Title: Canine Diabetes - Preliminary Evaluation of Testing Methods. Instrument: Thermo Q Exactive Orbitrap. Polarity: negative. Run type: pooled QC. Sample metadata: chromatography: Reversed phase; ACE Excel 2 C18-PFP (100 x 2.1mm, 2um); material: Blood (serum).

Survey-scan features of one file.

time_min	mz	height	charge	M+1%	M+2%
10.71	107.0250	1.5e5	-	-	-
10.71	133.0520	1.1e5	-	-	-
10.71	237.1135	1.1e5	-	-	-
10.71	109.0406	5.7e5	-	-	-
10.71	122.0361	4.1e5	-	-	-
10.71	107.0361	3.9e5	1	6	-
10.71	136.0516	2.9e5	1	6	-
10.71	163.0626	2.9e5	1	8	-
10.71	131.0362	2.9e5	1	4	17
10.71	110.0359	2.4e5	-	-	-
10.71	124.0516	2.4e5	-	-	-
10.71	134.0361	2.2e5	-	-	-
10.71	148.0516	2.1e5	-	-	-
10.71	116.0254	1.9e5	-	-	-
10.71	121.0519	1.7e5	-	-	-
10.71	140.0465	1.7e5	-	-	-
10.71	425.1786	1.5e5	1	15	-
10.71	132.0568	1.5e5	-	-	-
10.71	108.0202	1.4e5	-	-	-
10.71	118.0411	1.4e5	-	-	-
10.71	164.0467	1.1e5	-	-	-
10.71	150.0672	9.9e4	-	-	-
10.71	157.0518	1.4e5	-	-	-
10.72	241.0543	2.2e5	-	-	-
10.72	125.0356	1.6e5	-	-	-
10.72	149.0468	1.3e5	-	-	-
10.72	111.0199	1.3e5	-	-	-
10.72	175.0624	1.3e5	-	-	-
10.72	113.0355	1.2e5	-	-	-
10.72	345.2278	1.0e5	-	-	-
10.72	152.0465	1.7e5	-	-	-
10.72	161.0464	1.1e5	-	-	-
10.72	373.0946	3.2e5	-	-	-
10.72	399.0436	1.9e5	-	-	-
10.72	399.1152	1.6e5	-	-	-
10.72	128.8780	1.0e5	-	-	-
10.73	319.1762	7.7e5	1	19	-
10.73	409.1452	7.1e5	1	19	-
10.73	170.8707	3.6e5	-	-	-
10.73	363.0667	3.0e5	-	-	-
10.73	187.0977	2.4e5	-	-	-
10.73	317.1765	2.3e5	-	-	-
10.73	365.0635	1.3e5	-	-	-
10.73	859.4731	1.3e5	1	51	-
10.73	125.0972	5.5e5	1	12	-
10.73	160.8421	5.3e5	-	-	-
10.73	162.8391	5.0e5	-	-	-
10.73	631.3004	3.8e5	1	35	9
10.73	637.3184	3.2e5	1	37	-
10.73	126.8809	2.3e5	-	-	-
10.73	172.8675	1.9e5	-	-	-
10.73	71.0492	1.7e5	-	-	-
10.73	164.8360	1.6e5	-	-	-
10.73	401.0396	1.5e5	-	-	-
10.73	601.2665	1.3e5	1	28	-
10.73	699.2881	1.1e5	-	-	-
10.73	431.2281	6.1e5	1	24	-
10.73	381.1524	4.5e5	-	-	-
10.73	227.1288	4.4e5	1	15	-
10.73	371.1467	2.0e5	-	-	-
10.73	271.1551	3.9e5	-	-	-
10.73	393.0998	1.3e5	-	-	-
10.73	273.6415	1.0e5	-	-	-
10.74	129.9758	2.4e5	-	-	-
10.74	358.1489	2.1e5	-	-	-
10.74	107.0249	1.9e5	-	-	-
10.74	125.0356	1.7e5	-	-	-
10.74	113.0355	1.3e5	-	-	-
10.74	471.1162	1.6e5	-	-	-
10.74	187.1336	1.6e5	-	-	-
10.75	225.1493	1.8e5	-	-	-
10.75	287.1498	5.2e5	1	16	-
10.76	465.2493	3.5e5	1	28	6
10.76	222.1135	4.6e5	1	16	-
10.76	132.0568	1.2e5	-	-	-
10.76	248.9603	1.8e5	-	-	-
10.76	166.9243	1.3e5	-	-	-
10.76	283.1550	1.0e5	1	17	-
10.77	371.1892	2.6e5	-	-	-
10.77	499.2913	4.2e5	1	30	6
10.77	421.0598	1.4e5	1	25	-
10.77	417.2131	1.1e5	1	23	-
10.78	88.9877	5.5e5	1	2	-
10.78	164.9272	4.1e5	1	3	-
10.78	175.9594	1.4e5	-	-	-
10.78	242.9433	4.6e5	1	6	-
10.78	146.9610	1.6e5	-	-	-
10.78	329.1968	1.6e5	1	19	-
10.79	158.9785	1.6e5	1	15	-
10.80	199.0975	2.0e5	-	-	-
10.81	498.2893	3.3e5	-	-	-
10.81	245.0817	1.7e5	1	17	-
10.82	369.1536	6.4e5	-	-	-
10.82	436.1492	1.8e5	-	-	-
10.82	185.0008	1.0e5	-	-	-
10.82	341.1582	3.2e5	1	17	-
10.82	309.1476	1.0e5	1	15	33
10.83	465.2492	5.6e5	1	28	6
10.83	497.1164	1.5e5	1	25	-
10.83	425.1172	1.3e5	1	26	40
